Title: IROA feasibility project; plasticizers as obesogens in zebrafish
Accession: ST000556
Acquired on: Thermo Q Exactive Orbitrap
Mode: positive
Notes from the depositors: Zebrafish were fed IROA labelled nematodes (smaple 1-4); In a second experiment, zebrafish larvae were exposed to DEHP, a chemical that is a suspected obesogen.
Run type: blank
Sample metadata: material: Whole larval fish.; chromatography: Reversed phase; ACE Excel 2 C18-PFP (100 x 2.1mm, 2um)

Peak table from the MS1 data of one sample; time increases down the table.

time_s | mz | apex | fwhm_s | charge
681 | 89.507 | 1.2e5 | 8 | -
681 | 268.187 | 5.9e4 | 12 | -
682 | 169.122 | 7.7e4 | 3 | 1
682 | 266.151 | 7.4e4 | 11 | -
682 | 102.006 | 8.1e4 | 3 | -
682 | 435.232 | 5.4e4 | 19 | 1
683 | 83.517 | 5.7e4 | 2 | -
683 | 119.060 | 4.2e4 | 63 | -
684 | 205.179 | 8.3e4 | 2 | -
684 | 369.189 | 6.8e4 | 2 | 1
684 | 215.163 | 5.3e4 | 3 | -
684 | 102.074 | 4.8e4 | 35 | -
684 | 331.248 | 6.5e4 | 3 | -
684 | 273.252 | 6.1e4 | 1 | -
684 | 163.093 | 3.9e4 | 2 | -
684 | 353.229 | 5.9e4 | 2 | -
685 | 225.195 | 2.6e5 | 2 | 1
685 | 157.553 | 5.8e4 | 2 | -
685 | 857.335 | 3.9e4 | 1 | -
685 | 193.158 | 3.6e4 | 9 | -
685 | 141.044 | 1.8e5 | 3 | -
685 | 144.048 | 1.6e5 | 3 | -
685 | 345.112 | 1.5e5 | 3 | -
685 | 151.533 | 1.3e5 | 2 | -
685 | 104.062 | 8.7e4 | 2 | -
685 | 386.138 | 8.6e4 | 3 | -
685 | 369.111 | 7.2e4 | 1 | -
685 | 304.094 | 6.7e4 | 2 | -
685 | 153.054 | 4.6e4 | 3 | -
685 | 469.162 | 4.2e4 | 1 | -
685 | 91.542 | 3.8e4 | 3 | -
685 | 553.248 | 3.5e4 | 2 | -
685 | 185.060 | 2.7e5 | 2 | 2
685 | 223.096 | 2.7e5 | 2 | 1
685 | 232.058 | 2.0e5 | 2 | -
685 | 289.049 | 1.9e5 | 3 | -
685 | 91.054 | 1.8e5 | 3 | -
685 | 569.218 | 1.7e5 | 2 | 1
685 | 148.076 | 1.3e5 | 2 | -
685 | 389.645 | 1.0e5 | 1 | 2
685 | 133.520 | 1.0e5 | 2 | -
685 | 181.122 | 9.9e4 | 3 | -
685 | 205.573 | 8.4e4 | 2 | -
685 | 878.309 | 8.1e4 | 1 | -
685 | 121.078 | 8.0e4 | 3 | -
685 | 245.059 | 6.4e4 | 1 | -
685 | 311.196 | 6.2e4 | 2 | -
685 | 413.101 | 6.2e4 | 2 | -
685 | 132.540 | 5.7e4 | 1 | -
685 | 417.678 | 5.3e4 | 2 | -
685 | 550.241 | 4.4e4 | 1 | 2
685 | 147.063 | 4.2e4 | 3 | -
685 | 261.031 | 4.2e4 | 2 | -
685 | 121.065 | 4.1e4 | 2 | -
685 | 597.215 | 2.5e5 | 2 | 1
685 | 333.582 | 2.1e5 | 2 | 2
685 | 77.038 | 2.1e5 | 2 | -
685 | 190.086 | 2.0e5 | 2 | -
685 | 192.065 | 2.0e5 | 2 | -
685 | 249.563 | 1.9e5 | 1 | 2
685 | 834.346 | 1.4e5 | 2 | 1
685 | 361.614 | 1.3e5 | 1 | 2
685 | 156.070 | 1.2e5 | 2 | -
685 | 124.515 | 1.1e5 | 2 | -
685 | 257.080 | 9.9e4 | 2 | -
685 | 330.076 | 8.8e4 | 3 | -
685 | 884.329 | 8.7e4 | 2 | -
685 | 79.054 | 8.1e4 | 2 | -
685 | 142.525 | 7.6e4 | 3 | -
685 | 862.345 | 6.9e4 | 1 | -
685 | 98.096 | 6.5e4 | 2 | -
685 | 856.324 | 6.3e4 | 2 | -
685 | 74.023 | 5.1e4 | 1 | -
685 | 591.198 | 4.5e4 | 2 | -
685 | 129.091 | 4.3e4 | 2 | -
685 | 350.091 | 4.3e4 | 3 | -
686 | 152.552 | 2.5e5 | 3 | -
686 | 107.049 | 2.4e5 | 2 | -
686 | 144.563 | 1.9e5 | 3 | -
686 | 84.057 | 6.0e4 | 4 | -
686 | 135.557 | 5.2e4 | 3 | -
686 | 153.127 | 4.0e4 | 2 | -
686 | 160.539 | 3.9e4 | 2 | -
686 | 123.033 | 1.7e5 | 3 | -
686 | 167.537 | 8.2e4 | 3 | -
686 | 156.030 | 6.8e4 | 2 | -
686 | 363.122 | 4.5e4 | 3 | -
686 | 614.245 | 3.0e5 | 1 | 1
686 | 186.054 | 9.4e4 | 3 | -
686 | 437.182 | 5.5e4 | 1 | -
686 | 592.261 | 4.9e4 | 1 | -
686 | 873.354 | 4.8e4 | 1 | -
686 | 307.059 | 4.3e4 | 3 | -
686 | 409.151 | 4.1e4 | 1 | -
686 | 84.064 | 3.3e5 | 3 | -
686 | 636.224 | 8.5e4 | 1 | -
686 | 381.120 | 4.8e4 | 1 | -
686 | 353.089 | 3.8e4 | 1 | -
687 | 171.138 | 8.3e4 | 4 | -
687 | 408.122 | 3.6e4 | 2 | -
687 | 226.559 | 2.9e5 | 2 | 2
687 | 248.555 | 2.2e5 | 2 | -
687 | 89.507 | 1.1e5 | 3 | -
687 | 204.566 | 1.0e5 | 1 | -
687 | 317.196 | 9.4e4 | 2 | -
687 | 74.023 | 7.5e4 | 2 | -
687 | 608.225 | 5.6e4 | 1 | -
687 | 276.586 | 4.3e4 | 1 | -
687 | 609.293 | 8.3e4 | 2 | -
687 | 339.176 | 7.6e4 | 2 | -
687 | 115.054 | 5.2e4 | 2 | -
687 | 428.657 | 4.7e4 | 1 | -
687 | 90.506 | 4.6e4 | 1 | -
687 | 140.036 | 4.0e4 | 2 | -
687 | 456.689 | 3.8e4 | 1 | 2
687 | 271.068 | 1.1e5 | 2 | -
687 | 132.080 | 3.0e5 | 2 | -
687 | 142.539 | 2.6e5 | 2 | -
687 | 653.256 | 2.6e5 | 2 | 1
687 | 268.060 | 2.2e5 | 2 | 2
687 | 118.065 | 2.2e5 | 4 | 1
687 | 343.106 | 2.0e5 | 2 | 1
687 | 117.057 | 1.6e5 | 2 | -
687 | 144.081 | 1.4e5 | 3 | -
687 | 147.068 | 1.2e5 | 2 | -
687 | 304.141 | 1.1e5 | 2 | -
687 | 349.112 | 1.0e5 | 4 | -
687 | 143.072 | 7.8e4 | 2 | -
687 | 170.060 | 7.7e4 | 2 | -
687 | 108.536 | 7.6e4 | 4 | -
687 | 675.238 | 7.4e4 | 2 | 1
687 | 261.159 | 7.3e4 | 2 | -
687 | 261.087 | 7.2e4 | 1 | -
687 | 183.566 | 6.2e4 | 2 | -
687 | 389.102 | 5.7e4 | 2 | -
687 | 73.532 | 4.9e4 | 4 | -
687 | 674.505 | 4.9e4 | 4 | -
687 | 122.071 | 3.7e4 | 40 | -
687 | 155.063 | 3.7e4 | 2 | -
687 | 311.182 | 3.7e4 | 2 | -
687 | 284.070 | 3.5e4 | 2 | -
688 | 328.060 | 2.6e5 | 2 | 1
688 | 246.065 | 2.5e5 | 2 | 2
688 | 187.087 | 2.5e5 | 2 | -
688 | 203.081 | 1.3e5 | 2 | -
688 | 384.123 | 1.3e5 | 2 | 1
688 | 476.195 | 8.5e4 | 1 | -
688 | 171.038 | 8.2e4 | 2 | -
688 | 150.525 | 8.0e4 | 2 | -
688 | 224.070 | 7.6e4 | 2 | -
688 | 647.241 | 6.9e4 | 2 | 1
688 | 142.065 | 4.0e4 | 2 | -
688 | 348.191 | 3.9e4 | 1 | -
688 | 211.169 | 3.9e4 | 14 | -
688 | 178.099 | 3.9e4 | 3 | -
688 | 172.057 | 3.7e4 | 2 | -
688 | 143.041 | 5.6e4 | 2 | -
688 | 163.544 | 4.8e4 | 2 | -
688 | 160.550 | 4.1e4 | 2 | -
688 | 144.020 | 4.0e4 | 2 | -
688 | 153.026 | 3.8e4 | 3 | -
688 | 296.091 | 3.5e4 | 2 | -
688 | 113.036 | 1.0e5 | 5 | -
688 | 97.076 | 8.6e4 | 331 | -
688 | 154.539 | 7.9e4 | 1 | -
688 | 175.576 | 4.7e4 | 1 | -
688 | 251.181 | 3.8e4 | 3 | -
688 | 156.545 | 3.7e4 | 2 | -
688 | 88.023 | 2.0e5 | 12 | -
688 | 89.507 | 1.2e5 | 5 | -
689 | 185.627 | 5.4e4 | 121 | -
689 | 429.282 | 6.1e4 | 4 | 1
689 | 369.188 | 5.3e4 | 2 | -
689 | 424.327 | 1.8e5 | 5 | 1
689 | 407.298 | 5.0e4 | 5 | 1
689 | 184.986 | 4.3e4 | 112 | -
689 | 82.022 | 1.2e5 | 3 | -
690 | 83.517 | 5.2e4 | 6 | -
690 | 104.532 | 3.8e4 | 24 | -
690 | 90.507 | 5.8e4 | 10 | -
691 | 103.037 | 5.5e4 | 32 | -
691 | 102.005 | 6.6e4 | 4 | -
691 | 148.977 | 4.2e4 | 48 | -
691 | 245.174 | 1.3e5 | 3 | 1
691 | 82.022 | 1.2e5 | 2 | -
691 | 227.164 | 5.5e4 | 3 | -
691 | 251.127 | 5.4e4 | 3 | -
691 | 183.091 | 3.8e4 | 2 | -
692 | 91.524 | 6.1e4 | 44 | -
692 | 255.156 | 4.3e4 | 3 | -
692 | 151.075 | 1.5e5 | 4 | 1
692 | 195.137 | 7.1e4 | 3 | 1
692 | 213.148 | 3.9e4 | 3 | -
693 | 102.007 | 7.2e4 | 10 | -
693 | 172.169 | 6.8e4 | 3 | -
693 | 230.247 | 4.5e4 | 3 | -
693 | 103.050 | 4.1e4 | 165 | -
694 | 89.507 | 1.1e5 | 3 | -
694 | 94.065 | 4.4e4 | 64 | -
694 | 343.295 | 9.5e4 | 3 | 1
694 | 169.159 | 8.2e4 | 10 | -
694 | 186.019 | 4.8e4 | 68 | -
695 | 168.016 | 5.8e4 | 59 | -
695 | 109.042 | 3.8e4 | 42 | -
695 | 376.200 | 3.1e5 | 3 | 1
695 | 392.226 | 5.1e4 | 2 | 1
695 | 83.536 | 4.4e4 | 37 | -
695 | 106.029 | 3.9e4 | 46 | -
695 | 82.022 | 1.2e5 | 27 | -
695 | 229.143 | 1.1e5 | 3 | -
695 | 152.947 | 4.4e4 | 63 | -
695 | 127.112 | 3.8e4 | 5 | -
696 | 90.549 | 4.7e4 | 9 | -
696 | 83.517 | 5.5e4 | 8 | -
696 | 293.109 | 4.0e4 | 3 | 1
696 | 272.221 | 4.3e4 | 3 | -
697 | 102.061 | 7.3e4 | 10 | -
698 | 137.132 | 1.3e5 | 3 | 1
698 | 289.237 | 1.2e5 | 2 | 1
698 | 111.522 | 5.6e4 | 146 | -
698 | 169.122 | 5.2e4 | 12 | -
699 | 145.122 | 1.1e5 | 3 | -
699 | 73.065 | 8.5e4 | 2 | -
699 | 295.227 | 3.4e5 | 3 | 1
699 | 109.022 | 6.9e4 | 60 | -
699 | 102.061 | 6.9e4 | 37 | -
699 | 90.505 | 5.4e4 | 17 | -
699 | 165.091 | 3.5e4 | 3 | -
700 | 353.228 | 3.2e5 | 4 | 1
700 | 205.614 | 2.4e5 | 4 | 2
700 | 255.158 | 1.3e5 | 3 | 1
700 | 89.507 | 1.0e5 | 1 | -
700 | 272.184 | 5.5e4 | 3 | -
700 | 313.236 | 2.7e5 | 4 | 1
701 | 348.201 | 1.7e5 | 3 | 1
701 | 353.156 | 1.1e5 | 2 | 1
701 | 113.059 | 6.3e4 | 3 | -
701 | 185.114 | 6.3e4 | 128 | -
701 | 90.548 | 4.3e4 | 28 | -
701 | 225.147 | 1.6e5 | 3 | 1
702 | 114.017 | 4.0e4 | 93 | -
702 | 244.226 | 3.5e4 | 3 | -
704 | 155.106 | 1.3e5 | 4 | 1
705 | 109.101 | 5.2e4 | 5 | -
705 | 247.130 | 5.1e4 | 3 | -
706 | 102.006 | 6.9e4 | 17 | -
706 | 193.974 | 4.9e4 | 68 | -
706 | 295.191 | 7.7e4 | 3 | 1
706 | 199.169 | 4.6e4 | 7 | -
707 | 213.148 | 1.1e5 | 3 | 1
708 | 89.507 | 1.1e5 | 8 | -
708 | 73.532 | 5.4e4 | 9 | -
708 | 265.178 | 3.6e4 | 4 | -
708 | 305.172 | 3.5e4 | 3 | -
708 | 102.062 | 6.9e4 | 8 | -
708 | 837.257 | 5.1e4 | 3 | 1
709 | 309.130 | 2.1e5 | 3 | 1
709 | 304.175 | 1.3e5 | 3 | -
709 | 113.059 | 1.1e5 | 3 | -
709 | 299.185 | 4.5e4 | 3 | 1
709 | 90.507 | 5.6e4 | 25 | -
710 | 79.018 | 2.2e5 | 6 | -
710 | 83.517 | 4.4e4 | 30 | -
711 | 172.169 | 6.7e4 | 3 | -
711 | 165.091 | 3.5e4 | 4 | -
712 | 317.150 | 2.1e5 | 2 | 1
712 | 209.154 | 1.2e5 | 3 | 1
712 | 261.087 | 7.8e4 | 3 | 1
713 | 194.118 | 5.2e4 | 257 | -
714 | 123.049 | 1.1e5 | 86 | -
714 | 188.061 | 8.9e4 | 3 | 2
714 | 176.554 | 3.8e4 | 2 | -
714 | 309.169 | 3.9e4 | 3 | 1
715 | 487.322 | 4.4e4 | 5 | 1
715 | 89.507 | 9.4e4 | 2 | -
715 | 186.185 | 6.5e4 | 3 | -
715 | 465.340 | 5.5e4 | 5 | 1
716 | 482.370 | 2.0e5 | 5 | 1
716 | 73.532 | 4.4e4 | 3 | -
716 | 171.138 | 1.2e5 | 4 | 1
717 | 134.045 | 5.1e4 | 3 | -
718 | 216.123 | 4.6e4 | 3 | -
718 | 92.522 | 1.5e5 | 9 | -
718 | 157.122 | 1.3e5 | 3 | 1
718 | 139.111 | 9.2e4 | 3 | -
718 | 102.007 | 6.1e4 | 3 | -
719 | 169.159 | 7.4e4 | 3 | 1
719 | 307.150 | 4.6e4 | 3 | 1
720 | 229.179 | 4.5e4 | 2 | -
720 | 79.018 | 2.3e5 | 9 | -
720 | 89.507 | 9.7e4 | 3 | -
721 | 293.173 | 5.2e4 | 3 | 1
721 | 73.532 | 4.2e4 | 3 | -
721 | 235.130 | 3.8e4 | 3 | -
721 | 255.158 | 7.2e4 | 3 | 1
721 | 259.190 | 5.7e4 | 2 | -
722 | 102.008 | 5.1e4 | 2 | -
722 | 389.313 | 4.2e4 | 2 | -
723 | 367.332 | 7.4e4 | 3 | 1
724 | 79.018 | 2.1e5 | 5 | -
724 | 172.169 | 1.4e5 | 3 | 1
724 | 409.162 | 1.6e5 | 2 | 1
724 | 89.507 | 9.5e4 | 3 | -
724 | 387.180 | 5.6e4 | 2 | 1
724 | 425.136 | 5.3e4 | 2 | 1
724 | 73.532 | 4.4e4 | 10 | -
725 | 185.153 | 5.7e4 | 7 | -
726 | 82.022 | 1.0e5 | 35 | -
726 | 209.190 | 7.8e4 | 5 | -
727 | 219.138 | 6.7e4 | 3 | 1
727 | 181.086 | 6.5e4 | 3 | 1
727 | 183.138 | 5.2e4 | 5 | -
727 | 179.106 | 3.8e4 | 3 | -
727 | 203.107 | 2.1e5 | 3 | 1
727 | 199.093 | 8.5e4 | 3 | 2
727 | 221.118 | 3.8e4 | 5 | -
727 | 262.143 | 2.7e5 | 2 | 1
727 | 219.606 | 1.0e5 | 3 | 2
727 | 161.096 | 7.3e4 | 3 | -
728 | 89.507 | 8.7e4 | 4 | -
728 | 328.211 | 7.0e4 | 3 | 1
728 | 323.145 | 4.3e4 | 3 | -
728 | 90.507 | 5.0e4 | 3 | -
729 | 92.522 | 1.3e5 | 10 | -
730 | 89.507 | 7.8e4 | 1 | -
730 | 253.179 | 3.5e4 | 5 | -
730 | 90.507 | 4.9e4 | 2 | -
730 | 333.166 | 1.6e5 | 3 | 1
730 | 216.096 | 9.1e4 | 2 | 2
730 | 293.174 | 4.3e4 | 6 | -
732 | 209.154 | 2.6e5 | 4 | 1
732 | 317.279 | 6.2e4 | 3 | -
732 | 153.127 | 5.8e4 | 3 | -
733 | 135.080 | 1.0e5 | 8 | -
733 | 89.507 | 8.4e4 | 3 | -
733 | 309.169 | 9.9e4 | 2 | 1
734 | 324.274 | 3.7e4 | 2 | -
734 | 79.018 | 2.1e5 | 8 | -
734 | 227.200 | 7.7e4 | 3 | 1
734 | 73.532 | 4.2e4 | 2 | -
734 | 285.205 | 5.8e4 | 6 | 1
734 | 263.221 | 4.5e4 | 2 | 1
735 | 102.008 | 4.3e4 | 4 | -
735 | 280.247 | 3.7e4 | 2 | -
735 | 89.507 | 9.0e4 | 3 | -
736 | 373.294 | 4.0e4 | 3 | 1
737 | 89.507 | 8.1e4 | 2 | -
737 | 241.178 | 4.4e4 | 3 | -
737 | 73.532 | 3.7e4 | 3 | -
737 | 217.122 | 3.6e4 | 3 | -
738 | 295.190 | 6.6e4 | 3 | 1
738 | 523.385 | 4.8e4 | 5 | 1
738 | 288.289 | 3.9e4 | 3 | -
738 | 540.411 | 1.8e5 | 5 | 1
738 | 318.300 | 1.2e5 | 3 | 1
739 | 89.507 | 7.6e4 | 1 | -
740 | 413.289 | 1.2e5 | 2 | 1
741 | 171.138 | 1.9e5 | 7 | -
741 | 89.507 | 8.0e4 | 3 | -
741 | 373.293 | 6.9e4 | 2 | 1
741 | 391.306 | 6.1e4 | 2 | 1
741 | 355.283 | 3.7e4 | 2 | -
742 | 79.018 | 1.9e5 | 5 | -
742 | 277.177 | 9.7e4 | 3 | 1
742 | 183.174 | 5.2e4 | 10 | -
742 | 255.195 | 1.2e5 | 4 | 1
742 | 327.006 | 2.9e5 | 3 | 1
742 | 111.117 | 1.2e5 | 3 | 1
742 | 331.002 | 9.4e4 | 3 | -
742 | 239.162 | 4.8e4 | 3 | -
742 | 153.091 | 4.0e4 | 5 | -
742 | 290.269 | 7.7e4 | 3 | 1
743 | 350.987 | 7.0e4 | 3 | -
743 | 348.989 | 6.9e4 | 3 | -
743 | 186.221 | 1.7e5 | 3 | 1
745 | 79.018 | 1.9e5 | 2 | -
745 | 90.507 | 4.9e4 | 8 | -
745 | 245.077 | 2.6e5 | 3 | 1
745 | 149.023 | 1.8e5 | 3 | 1
746 | 163.133 | 1.7e5 | 3 | 1
746 | 359.238 | 1.6e5 | 2 | 1
746 | 103.075 | 5.6e4 | 3 | -
746 | 89.507 | 7.7e4 | 4 | -
746 | 102.062 | 4.6e4 | 18 | -
746 | 90.507 | 4.2e4 | 1 | -
746 | 79.018 | 1.8e5 | 3 | -
747 | 213.148 | 1.3e5 | 3 | 1
747 | 89.507 | 7.8e4 | 1 | -
748 | 191.143 | 1.7e5 | 3 | 1
748 | 195.137 | 7.7e4 | 3 | 1
749 | 79.018 | 1.9e5 | 3 | -
750 | 376.201 | 1.8e5 | 4 | 1
750 | 273.206 | 3.9e4 | 3 | -
751 | 311.185 | 1.1e5 | 3 | 1
751 | 288.254 | 4.5e4 | 2 | 1
751 | 310.234 | 4.0e4 | 2 | 1
752 | 211.169 | 4.5e4 | 7 | -
752 | 228.120 | 2.1e5 | 2 | 2
752 | 414.214 | 1.3e5 | 2 | 1
752 | 419.302 | 8.1e4 | 2 | 1
